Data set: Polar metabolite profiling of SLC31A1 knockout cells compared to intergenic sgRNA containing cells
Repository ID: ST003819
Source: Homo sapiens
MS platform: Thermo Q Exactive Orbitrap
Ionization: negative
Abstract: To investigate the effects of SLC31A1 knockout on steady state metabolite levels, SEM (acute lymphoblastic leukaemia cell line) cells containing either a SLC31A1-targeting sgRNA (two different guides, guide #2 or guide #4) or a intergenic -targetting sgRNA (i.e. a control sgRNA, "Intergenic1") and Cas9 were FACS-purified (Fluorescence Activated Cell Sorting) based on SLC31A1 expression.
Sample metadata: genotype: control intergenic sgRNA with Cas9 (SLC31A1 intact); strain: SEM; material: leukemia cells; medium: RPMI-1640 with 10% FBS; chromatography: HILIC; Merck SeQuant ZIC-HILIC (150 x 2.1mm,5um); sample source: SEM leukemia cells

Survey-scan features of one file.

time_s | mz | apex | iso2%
442 | 213.052 | 1.7e5 | -
444 | 221.030 | 6.5e5 | -
444 | 298.003 | 6.0e5 | -
444 | 460.900 | 6.0e5 | -
444 | 347.062 | 5.4e5 | -
444 | 136.994 | 2.2e5 | -
445 | 245.039 | 1.1e6 | -
445 | 120.070 | 1.1e6 | -
445 | 363.057 | 7.0e5 | -
445 | 164.035 | 4.5e5 | -
445 | 321.083 | 3.1e5 | -
445 | 227.067 | 2.9e5 | -
445 | 334.078 | 2.8e5 | -
445 | 346.078 | 2.5e5 | -
445 | 248.077 | 1.9e5 | -
445 | 316.067 | 1.7e5 | -
445 | 232.083 | 1.7e5 | -
446 | 123.999 | 2.5e6 | -
446 | 111.009 | 8.2e5 | -
446 | 445.098 | 5.2e5 | -
446 | 197.996 | 4.5e5 | -
446 | 197.977 | 4.4e5 | -
446 | 394.944 | 4.2e5 | -
446 | 197.979 | 4.2e5 | -
446 | 138.056 | 3.6e5 | -
446 | 108.045 | 3.3e5 | -
446 | 232.046 | 2.7e5 | -
446 | 243.031 | 2.4e5 | -
446 | 153.992 | 2.4e5 | -
446 | 393.104 | 2.0e5 | -
446 | 233.067 | 2.0e5 | -
446 | 172.958 | 1.9e5 | -
446 | 290.051 | 1.8e5 | -
446 | 197.913 | 1.7e5 | -
447 | 171.030 | 1.2e6 | -
447 | 120.045 | 9.6e5 | -
447 | 153.019 | 6.9e5 | -
447 | 220.046 | 5.7e5 | -
447 | 228.063 | 5.4e5 | -
447 | 139.040 | 5.1e5 | -
447 | 199.991 | 4.6e5 | -
447 | 165.019 | 4.5e5 | -
447 | 363.094 | 4.1e5 | -
447 | 264.072 | 3.4e5 | -
447 | 139.999 | 3.3e5 | -
447 | 157.014 | 2.4e5 | -
447 | 139.004 | 2.3e5 | -
447 | 350.081 | 2.3e5 | -
448 | 195.030 | 2.5e5 | -
448 | 332.071 | 2.4e5 | -
448 | 344.062 | 1.7e5 | -
449 | 106.996 | 1.2e6 | -
449 | 303.036 | 7.9e5 | -
449 | 343.031 | 5.7e5 | -
449 | 113.024 | 5.5e5 | -
449 | 141.019 | 5.5e5 | -
449 | 137.024 | 4.8e5 | -
449 | 181.014 | 4.5e5 | -
449 | 345.047 | 3.5e5 | -
449 | 454.009 | 2.7e5 | -
449 | 156.078 | 2.6e5 | -
449 | 365.073 | 1.9e5 | -
449 | 235.170 | 1.7e5 | -
449 | 376.088 | 1.7e5 | -
449 | 401.073 | 1.7e5 | -
451 | 349.078 | 1.5e6 | -
451 | 125.024 | 1.3e6 | -
451 | 245.078 | 8.1e5 | -
451 | 155.035 | 6.3e5 | -
451 | 299.041 | 6.0e5 | -
451 | 95.980 | 4.4e5 | -
451 | 222.062 | 4.3e5 | -
451 | 435.078 | 2.7e5 | -
451 | 135.971 | 2.2e5 | -
451 | 198.062 | 1.7e5 | -
452 | 275.041 | 2.5e6 | 91
452 | 247.046 | 1.8e6 | -
452 | 291.036 | 1.8e6 | -
452 | 166.054 | 1.0e6 | -
452 | 184.025 | 8.6e5 | -
452 | 76.970 | 7.0e5 | -
452 | 143.035 | 4.4e5 | -
452 | 151.994 | 3.4e5 | -
452 | 201.052 | 2.6e5 | -
452 | 293.068 | 2.4e5 | -
452 | 285.025 | 2.1e5 | -
452 | 689.028 | 1.9e5 | -
452 | 388.088 | 1.9e5 | -
453 | 288.072 | 1.4e6 | -
453 | 237.062 | 9.0e5 | -
453 | 249.042 | 8.3e5 | -
453 | 275.021 | 4.7e5 | -
453 | 261.025 | 3.6e5 | -
453 | 160.025 | 3.3e5 | -
453 | 203.037 | 3.0e5 | -
453 | 345.064 | 2.9e5 | -
453 | 375.074 | 2.8e5 | -
453 | 323.079 | 2.7e5 | -
453 | 176.056 | 2.5e5 | -
453 | 151.061 | 2.4e5 | -
453 | 249.025 | 2.3e5 | -
453 | 331.048 | 1.8e5 | -
454 | 291.053 | 7.5e5 | -
454 | 188.025 | 7.0e5 | -
454 | 208.993 | 6.4e5 | -
454 | 321.064 | 4.5e5 | -
454 | 301.037 | 4.5e5 | -
454 | 311.008 | 3.5e5 | -
454 | 286.970 | 2.8e5 | -
454 | 198.004 | 2.6e5 | -
455 | 91.022 | 2.7e5 | -
456 | 185.057 | 1.1e6 | -
456 | 135.986 | 2.1e5 | -
457 | 190.094 | 2.0e6 | -
457 | 180.067 | 1.5e6 | -
459 | 261.072 | 6.3e5 | -
459 | 130.019 | 2.5e5 | -
459 | 163.113 | 2.1e5 | -
459 | 278.999 | 1.9e5 | -
460 | 183.041 | 2.5e5 | -
461 | 105.046 | 1.9e6 | -
461 | 105.008 | 1.2e6 | -
461 | 219.122 | 4.4e5 | -
462 | 105.031 | 1.5e6 | -
462 | 101.004 | 8.4e5 | -
462 | 219.118 | 8.3e5 | -
462 | 399.024 | 5.0e5 | -
462 | 219.067 | 2.0e5 | -
463 | 211.046 | 1.1e6 | -
463 | 105.012 | 8.5e5 | -
463 | 630.966 | 7.3e5 | -
463 | 367.015 | 5.2e5 | -
463 | 164.028 | 3.8e5 | -
463 | 270.073 | 3.0e5 | -
464 | 333.045 | 3.3e5 | -
465 | 146.975 | 1.9e6 | -
465 | 187.072 | 1.3e6 | -
465 | 215.067 | 7.5e5 | -
465 | 235.990 | 5.2e5 | -
465 | 423.023 | 4.0e5 | -
467 | 254.001 | 1.2e6 | -
467 | 131.015 | 1.1e6 | -
467 | 149.046 | 8.7e5 | -
467 | 401.053 | 6.4e5 | -
467 | 223.046 | 6.3e5 | -
467 | 318.044 | 4.1e5 | -
468 | 233.047 | 9.9e5 | -
468 | 304.036 | 3.5e5 | -
468 | 232.051 | 3.1e5 | -
469 | 426.034 | 2.1e6 | -
469 | 305.032 | 1.6e6 | -
469 | 131.016 | 9.2e5 | -
469 | 127.003 | 8.2e5 | -
469 | 312.969 | 5.8e5 | -
469 | 296.062 | 5.7e5 | -
469 | 219.115 | 4.9e5 | -
469 | 274.037 | 4.5e5 | -
469 | 219.015 | 3.9e5 | -
469 | 132.019 | 3.3e5 | -
469 | 320.008 | 3.2e5 | -
469 | 594.091 | 3.0e5 | -
469 | 115.040 | 2.7e5 | -
469 | 345.083 | 2.3e5 | -
469 | 365.054 | 1.9e5 | -
470 | 213.041 | 1.9e6 | -
470 | 219.175 | 1.6e6 | -
470 | 377.053 | 5.0e5 | -
470 | 130.018 | 4.0e5 | -
470 | 248.973 | 3.4e5 | -
471 | 297.009 | 2.2e6 | -
471 | 191.020 | 1.8e6 | -
471 | 616.088 | 5.3e5 | -
471 | 192.040 | 4.7e5 | -
471 | 363.093 | 3.8e5 | -
471 | 353.073 | 3.7e5 | -
471 | 188.013 | 3.3e5 | -
471 | 400.036 | 3.1e5 | -
471 | 91.022 | 2.5e5 | -
471 | 341.052 | 2.0e5 | -
471 | 313.023 | 1.7e5 | -
472 | 287.041 | 1.8e6 | -
472 | 292.067 | 1.8e6 | -
472 | 206.031 | 1.1e6 | -
472 | 251.041 | 8.1e5 | -
472 | 296.013 | 5.3e5 | -
472 | 275.021 | 4.9e5 | -
472 | 278.998 | 4.8e5 | -
472 | 301.037 | 3.6e5 | -
472 | 214.036 | 3.5e5 | -
472 | 495.091 | 3.3e5 | -
472 | 327.053 | 2.9e5 | -
472 | 139.040 | 2.0e5 | -
472 | 185.046 | 2.0e5 | -
474 | 319.067 | 2.2e6 | -
474 | 381.079 | 2.0e6 | -
474 | 233.030 | 1.5e6 | -
474 | 232.063 | 1.3e6 | -
474 | 278.057 | 1.3e6 | -
474 | 320.043 | 1.2e6 | -
474 | 408.095 | 1.1e6 | -
